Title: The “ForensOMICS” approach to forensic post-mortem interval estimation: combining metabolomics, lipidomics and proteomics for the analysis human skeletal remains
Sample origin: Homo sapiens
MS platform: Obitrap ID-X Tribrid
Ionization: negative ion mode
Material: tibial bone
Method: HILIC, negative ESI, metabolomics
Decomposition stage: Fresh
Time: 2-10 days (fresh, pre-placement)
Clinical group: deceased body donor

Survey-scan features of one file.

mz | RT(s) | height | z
691.5344 | 172 | 1.1e5 | -
397.3053 | 172 | 1.1e5 | -
906.5972 | 172 | 1.1e5 | -
591.4608 | 172 | 1.0e5 | 1
545.3136 | 172 | 1.0e5 | -
729.5069 | 172 | 8.6e4 | -
1120.7957 | 172 | 7.1e4 | -
805.6212 | 172 | 6.9e4 | 1
804.5682 | 172 | 6.2e4 | -
615.4084 | 172 | 6.2e4 | -
381.3104 | 172 | 6.0e4 | -
726.5207 | 172 | 5.3e4 | -
665.3586 | 172 | 4.8e4 | -
529.3712 | 172 | 4.5e4 | -
713.5168 | 173 | 2.6e5 | -
616.2821 | 173 | 1.8e5 | 1
753.4745 | 173 | 1.5e5 | 1
467.3724 | 173 | 8.8e4 | -
923.5027 | 173 | 7.2e4 | -
806.5464 | 173 | 6.4e4 | -
503.3394 | 173 | 6.4e4 | -
543.3511 | 173 | 6.0e4 | -
864.5875 | 173 | 5.9e4 | -
397.0873 | 173 | 5.7e4 | -
752.2568 | 173 | 5.6e4 | -
383.1768 | 173 | 4.7e4 | -
451.3226 | 173 | 2.4e5 | -
727.6075 | 173 | 1.5e5 | -
506.3232 | 173 | 1.1e5 | -
721.4489 | 173 | 1.0e5 | -
1021.7145 | 173 | 6.0e4 | -
671.4714 | 173 | 5.8e4 | -
530.3585 | 173 | 4.6e4 | -
537.3203 | 174 | 2.6e5 | 1
725.4815 | 174 | 2.3e5 | -
905.5936 | 174 | 2.1e5 | -
705.4923 | 174 | 1.3e5 | -
740.5366 | 174 | 1.1e5 | -
400.1459 | 174 | 9.1e4 | -
895.6479 | 174 | 6.8e4 | -
687.4245 | 174 | 5.8e4 | -
449.2685 | 174 | 5.7e4 | -
393.3106 | 174 | 5.6e4 | -
570.3990 | 174 | 5.3e4 | -
736.5057 | 174 | 4.8e4 | -
878.5664 | 174 | 4.6e4 | -
475.3248 | 174 | 4.5e4 | -
850.5714 | 174 | 4.4e4 | -
628.4118 | 174 | 1.4e5 | 1
439.2819 | 174 | 1.1e5 | -
361.2693 | 174 | 6.6e4 | -
483.3262 | 174 | 6.5e4 | -
875.5832 | 174 | 6.0e4 | -
591.3646 | 174 | 5.1e4 | -
747.5287 | 174 | 4.8e4 | -
921.7362 | 174 | 4.6e4 | -
544.3113 | 175 | 2.4e5 | -
689.4371 | 175 | 1.4e5 | 1
511.1739 | 175 | 1.4e5 | -
617.3809 | 175 | 1.3e5 | 1
545.3674 | 175 | 1.2e5 | -
697.4482 | 175 | 1.1e5 | -
714.5205 | 175 | 1.1e5 | -
407.3261 | 175 | 1.0e5 | -
590.2792 | 175 | 9.6e4 | -
840.6173 | 175 | 9.4e4 | -
379.1776 | 175 | 7.5e4 | -
549.3547 | 175 | 7.4e4 | -
647.4267 | 175 | 7.3e4 | -
722.4526 | 175 | 6.8e4 | -
1104.9692 | 175 | 6.5e4 | -
739.4600 | 175 | 6.0e4 | -
692.5377 | 175 | 5.2e4 | -
907.6073 | 175 | 5.0e4 | -
650.3662 | 175 | 5.0e4 | -
449.1596 | 175 | 5.0e4 | -
973.5820 | 175 | 4.7e4 | -
659.3998 | 175 | 2.6e5 | -
880.5872 | 175 | 2.6e5 | 1
728.4969 | 175 | 2.5e5 | -
673.4449 | 175 | 2.3e5 | 1
496.3733 | 175 | 1.7e5 | 1
496.3390 | 175 | 1.7e5 | 1
716.4569 | 175 | 1.6e5 | 1
739.5338 | 175 | 1.5e5 | -
742.4735 | 175 | 1.3e5 | -
559.3829 | 175 | 1.2e5 | 1
644.3997 | 175 | 1.2e5 | 1
715.4536 | 175 | 1.1e5 | -
477.3569 | 175 | 9.4e4 | -
698.4476 | 175 | 8.8e4 | -
571.3828 | 175 | 8.7e4 | 1
536.1975 | 175 | 7.9e4 | -
479.3723 | 175 | 7.8e4 | -
570.3380 | 175 | 7.2e4 | -
482.3318 | 175 | 6.8e4 | -
768.5685 | 175 | 6.7e4 | -
706.4953 | 175 | 6.0e4 | -
487.3476 | 175 | 5.9e4 | -
903.5793 | 175 | 5.9e4 | -
562.3570 | 175 | 4.5e4 | -
726.4811 | 176 | 1.6e5 | -
777.5489 | 176 | 1.2e5 | 1
541.3721 | 176 | 1.1e5 | 1
521.3258 | 176 | 1.0e5 | 1
731.4396 | 176 | 9.2e4 | 1
724.4635 | 176 | 8.6e4 | -
362.2630 | 176 | 8.5e4 | -
486.3447 | 176 | 8.4e4 | -
385.3054 | 176 | 7.1e4 | -
611.4139 | 176 | 6.3e4 | -
365.2794 | 176 | 6.3e4 | -
573.3979 | 176 | 6.1e4 | -
615.1666 | 176 | 5.9e4 | -
760.4835 | 176 | 5.2e4 | -
630.4217 | 176 | 5.1e4 | -
713.4406 | 176 | 4.8e4 | -
744.4905 | 177 | 1.0e5 | 1
441.3566 | 177 | 9.5e4 | 1
576.3733 | 177 | 9.1e4 | -
675.3875 | 177 | 9.0e4 | -
747.4650 | 177 | 7.7e4 | 1
387.2850 | 177 | 7.1e4 | -
425.3366 | 177 | 6.1e4 | -
800.4683 | 177 | 6.1e4 | -
633.3409 | 177 | 5.9e4 | -
656.4408 | 177 | 5.8e4 | -
586.3577 | 177 | 5.7e4 | -
586.4019 | 177 | 5.7e4 | -
411.2686 | 177 | 5.6e4 | -
479.3180 | 177 | 5.3e4 | -
714.4420 | 177 | 4.6e4 | -
642.3769 | 177 | 6.1e4 | -
799.4637 | 177 | 5.5e4 | -
740.4594 | 177 | 5.4e4 | -
452.3110 | 177 | 4.8e4 | -
369.0837 | 178 | 5.1e4 | -
387.2011 | 178 | 6.9e4 | -
577.4452 | 179 | 1.9e5 | 1
473.3044 | 180 | 1.7e5 | 1
552.3651 | 180 | 1.1e5 | -
825.4796 | 180 | 8.2e4 | -
403.2629 | 180 | 6.6e4 | -
797.4492 | 180 | 5.0e4 | 1
613.4299 | 180 | 6.6e4 | 1
575.3703 | 180 | 5.6e4 | -
719.5080 | 181 | 7.7e4 | 1
411.3210 | 181 | 6.9e4 | -
737.5182 | 182 | 1.1e5 | -
604.4043 | 182 | 4.6e4 | -
537.3777 | 183 | 1.9e5 | 1
585.3986 | 183 | 1.7e5 | -
832.5314 | 183 | 6.6e4 | -
772.3744 | 183 | 6.6e4 | -
582.3751 | 184 | 6.8e4 | -
587.4138 | 184 | 7.9e4 | 1
583.3820 | 184 | 6.0e4 | -
667.5308 | 184 | 5.5e4 | -
375.2735 | 184 | 5.1e4 | -
834.5470 | 185 | 2.4e5 | 1
831.5963 | 185 | 2.4e5 | -
416.2820 | 185 | 1.0e5 | -
693.5457 | 185 | 7.5e4 | -
369.1720 | 185 | 4.8e4 | -
673.4871 | 185 | 4.8e4 | 1
635.4093 | 185 | 4.4e4 | -
532.3003 | 185 | 1.3e5 | 1
763.5334 | 186 | 1.1e5 | -
865.6376 | 186 | 6.8e4 | 1
609.3982 | 186 | 6.2e4 | 1
626.3888 | 186 | 5.5e4 | -
391.2604 | 187 | 1.5e5 | 1
368.2902 | 187 | 8.3e4 | -
622.3680 | 187 | 7.4e4 | 1
600.2875 | 187 | 6.4e4 | 1
466.3426 | 187 | 9.4e4 | -
977.5959 | 187 | 6.6e4 | 1
429.2811 | 187 | 5.0e4 | -
455.2804 | 187 | 4.7e4 | -
580.3959 | 187 | 4.7e4 | 1
452.3727 | 188 | 1.1e5 | 1
719.5626 | 188 | 1.1e5 | 1
655.4203 | 188 | 7.2e4 | -
967.5671 | 188 | 5.1e4 | 1
805.1733 | 188 | 4.6e4 | -
401.2891 | 188 | 1.8e5 | 1
881.1707 | 188 | 5.8e4 | 1
393.2574 | 188 | 5.0e4 | -
699.5027 | 189 | 8.3e4 | -
860.5616 | 189 | 5.6e4 | -
517.3728 | 189 | 5.2e4 | -
369.2993 | 190 | 2.5e5 | 1
829.5802 | 190 | 9.3e4 | 1
493.3341 | 190 | 7.7e4 | -
530.3687 | 190 | 7.2e4 | -
789.5497 | 190 | 1.2e5 | 1
781.5797 | 190 | 1.2e5 | -
818.5841 | 190 | 1.2e5 | -
457.3305 | 190 | 5.0e4 | -
745.5211 | 190 | 4.6e4 | -
445.2585 | 191 | 7.8e4 | 1
466.3279 | 191 | 1.3e5 | 1
997.7144 | 191 | 7.1e4 | 1
573.3621 | 191 | 5.4e4 | 1
385.2942 | 192 | 1.6e5 | 1
559.3445 | 192 | 7.1e4 | -
873.6067 | 193 | 1.0e5 | -
543.3884 | 193 | 1.2e5 | 1
554.3101 | 193 | 7.1e4 | 1
651.2974 | 193 | 6.4e4 | 1
537.3204 | 194 | 2.7e5 | 1
815.5643 | 194 | 8.6e4 | -
533.3627 | 194 | 6.4e4 | -
582.8786 | 194 | 5.2e4 | -
857.6104 | 194 | 1.5e5 | -
826.6103 | 194 | 5.6e4 | -
874.6095 | 194 | 5.3e4 | -
832.5998 | 195 | 1.3e5 | -
603.4086 | 195 | 7.4e4 | 1
579.4247 | 195 | 4.9e4 | -
840.5882 | 195 | 4.5e4 | -
385.3057 | 195 | 5.4e4 | -
853.6551 | 196 | 6.4e4 | 1
1195.8108 | 196 | 4.4e4 | 1
635.3025 | 197 | 1.0e5 | 1
858.6141 | 197 | 9.0e4 | -
900.9887 | 197 | 5.4e4 | -
465.3568 | 197 | 5.4e4 | -
677.4318 | 197 | 5.8e4 | -
827.4959 | 199 | 2.3e5 | 1
801.4801 | 199 | 1.5e5 | 1
752.5325 | 199 | 5.7e4 | -
816.5684 | 199 | 4.8e4 | -
522.3289 | 200 | 1.0e5 | -
639.3551 | 200 | 6.8e4 | 1
413.3367 | 200 | 5.0e4 | -
1012.6938 | 200 | 4.6e4 | -
564.3887 | 200 | 4.5e4 | -
796.5994 | 200 | 1.5e5 | -
718.4732 | 200 | 1.4e5 | -
719.4819 | 200 | 1.3e5 | -
720.4880 | 200 | 1.0e5 | 1
673.4427 | 200 | 6.6e4 | -
692.4567 | 200 | 5.7e4 | -
456.3429 | 200 | 4.5e4 | -
481.3288 | 201 | 2.0e5 | 1
368.2451 | 201 | 1.7e5 | -
699.4632 | 201 | 1.2e5 | -
466.3009 | 201 | 7.9e4 | -
773.4863 | 201 | 6.0e4 | -
655.4395 | 201 | 5.1e4 | -
765.5496 | 201 | 2.0e5 | 1
861.6060 | 201 | 1.1e5 | -
390.8899 | 201 | 8.6e4 | -
871.6125 | 201 | 7.0e4 | 1
663.4456 | 201 | 6.5e4 | -
1037.7085 | 201 | 6.0e4 | -
404.2894 | 201 | 5.5e4 | -
597.3969 | 201 | 5.0e4 | -
841.5619 | 201 | 4.7e4 | -
723.5388 | 202 | 2.4e5 | 1
593.4766 | 202 | 2.2e5 | 1
439.3523 | 202 | 2.1e5 | 1
691.4772 | 202 | 8.3e4 | -
1023.7295 | 202 | 8.2e4 | 1
596.3914 | 202 | 6.7e4 | -
431.1917 | 202 | 6.4e4 | -
377.2430 | 202 | 5.7e4 | -
894.6367 | 202 | 4.8e4 | -
378.9166 | 202 | 1.8e5 | -
729.6230 | 202 | 1.6e5 | 1
707.5074 | 202 | 1.4e5 | 1
707.4714 | 202 | 1.4e5 | -
402.1616 | 202 | 1.3e5 | 1
446.9039 | 202 | 1.3e5 | -
691.5346 | 202 | 1.3e5 | 1
963.6736 | 202 | 1.2e5 | 1
825.6063 | 202 | 1.2e5 | -
657.4538 | 202 | 1.0e5 | -
523.3621 | 202 | 9.4e4 | -
852.6253 | 202 | 9.0e4 | -
965.6876 | 202 | 7.9e4 | -
837.5680 | 202 | 7.8e4 | -
745.5068 | 202 | 7.5e4 | -
650.4567 | 202 | 6.8e4 | -
843.5924 | 202 | 6.8e4 | -
767.4906 | 202 | 6.5e4 | -
782.5826 | 202 | 6.2e4 | -
754.5483 | 202 | 6.1e4 | -
741.5133 | 202 | 6.1e4 | -
589.5152 | 202 | 5.8e4 | -
769.5066 | 202 | 5.3e4 | -
987.6751 | 202 | 5.3e4 | 1
520.3843 | 202 | 5.3e4 | -
885.5813 | 202 | 4.7e4 | -
836.5554 | 202 | 4.5e4 | -
520.8481 | 202 | 4.4e4 | -
755.4905 | 203 | 2.5e5 | 1
384.9335 | 203 | 2.3e5 | -
381.1933 | 203 | 2.0e5 | -
379.2781 | 203 | 2.0e5 | -
592.2950 | 203 | 1.9e5 | 1
569.3345 | 203 | 1.8e5 | 1
782.5092 | 203 | 1.7e5 | -
403.2867 | 203 | 1.7e5 | -
681.4552 | 203 | 1.5e5 | -
468.3133 | 203 | 1.5e5 | 1
740.6025 | 203 | 1.5e5 | 1
520.9084 | 203 | 1.4e5 | -
806.5840 | 203 | 1.3e5 | -
405.3024 | 203 | 1.3e5 | -
863.6223 | 203 | 1.3e5 | -
925.7674 | 203 | 1.0e5 | 1
989.6888 | 203 | 9.2e4 | 1
995.6984 | 203 | 8.7e4 | 1
643.5318 | 203 | 8.3e4 | -
733.4871 | 203 | 8.2e4 | -
1019.6990 | 203 | 8.1e4 | -
397.0874 | 203 | 7.8e4 | -
839.5845 | 203 | 7.8e4 | -
458.8774 | 203 | 7.7e4 | -
1035.6934 | 203 | 7.3e4 | 1
377.2996 | 203 | 7.3e4 | -
993.6833 | 203 | 7.2e4 | 1
588.8955 | 203 | 7.2e4 | -
751.4969 | 203 | 7.2e4 | 1
897.6271 | 203 | 7.1e4 | 1
537.3777 | 203 | 6.4e4 | -
1011.6883 | 203 | 6.3e4 | -
895.6110 | 203 | 6.3e4 | 1
461.3616 | 203 | 5.8e4 | -
582.4004 | 203 | 5.1e4 | -
413.2204 | 203 | 5.0e4 | -
384.8729 | 203 | 4.9e4 | -
811.5531 | 203 | 4.9e4 | -
734.5265 | 203 | 4.9e4 | -
490.3552 | 203 | 4.7e4 | -
830.5839 | 203 | 4.5e4 | -
769.5797 | 203 | 4.5e4 | -
572.3423 | 203 | 4.4e4 | -
452.9209 | 204 | 2.2e5 | -
807.5592 | 204 | 1.5e5 | 1
716.5279 | 204 | 1.3e5 | -
833.5743 | 204 | 1.2e5 | 1
737.5183 | 204 | 1.0e5 | 1
670.4960 | 204 | 9.9e4 | -
527.2880 | 204 | 9.5e4 | -
643.4759 | 204 | 7.7e4 | -
685.1695 | 204 | 5.7e4 | -
749.4809 | 204 | 5.4e4 | -
539.3567 | 204 | 4.9e4 | -
753.5119 | 204 | 4.7e4 | 1
793.5439 | 204 | 4.6e4 | -
739.4974 | 204 | 4.5e4 | -
725.4809 | 204 | 2.0e5 | -
851.6214 | 204 | 1.7e5 | -
641.4611 | 204 | 1.3e5 | -
1021.7143 | 204 | 1.1e5 | 1
690.5118 | 204 | 7.4e4 | -
778.5526 | 204 | 7.3e4 | -
549.1961 | 204 | 6.9e4 | -
869.5951 | 204 | 6.7e4 | 1
907.6100 | 204 | 6.1e4 | -
913.6132 | 204 | 5.9e4 | -
981.6700 | 204 | 5.4e4 | -
617.1821 | 204 | 5.4e4 | -
723.4650 | 204 | 5.3e4 | -
987.6146 | 204 | 5.3e4 | -
864.5864 | 204 | 5.1e4 | -
911.6034 | 204 | 5.0e4 | -
806.6237 | 204 | 4.5e4 | -
865.6375 | 205 | 1.3e5 | 1
395.2639 | 205 | 7.9e4 | -
526.8653 | 205 | 7.3e4 | -
855.5807 | 205 | 7.1e4 | -
961.6574 | 205 | 6.6e4 | -
1009.6763 | 205 | 5.8e4 | 1
409.3420 | 205 | 5.5e4 | -
452.8602 | 205 | 5.2e4 | -
571.4183 | 205 | 4.8e4 | -
921.6258 | 205 | 4.8e4 | -
587.4137 | 205 | 4.6e4 | -
541.3726 | 205 | 2.5e5 | -
586.4357 | 205 | 2.2e5 | -
510.3876 | 205 | 1.2e5 | -
439.2818 | 205 | 1.1e5 | -
735.5020 | 205 | 1.1e5 | 1
951.7830 | 205 | 9.8e4 | 1
505.3549 | 205 | 8.7e4 | -
469.2709 | 205 | 7.5e4 | -
415.2322 | 205 | 5.9e4 | -
411.2686 | 205 | 5.6e4 | -
853.5617 | 205 | 5.4e4 | 1
945.6642 | 205 | 5.4e4 | -
783.5167 | 205 | 5.2e4 | -
601.4300 | 205 | 5.2e4 | -
591.3541 | 205 | 4.8e4 | -
695.4718 | 205 | 4.6e4 | -
675.4584 | 206 | 2.7e5 | 1
679.4737 | 206 | 2.5e5 | 1
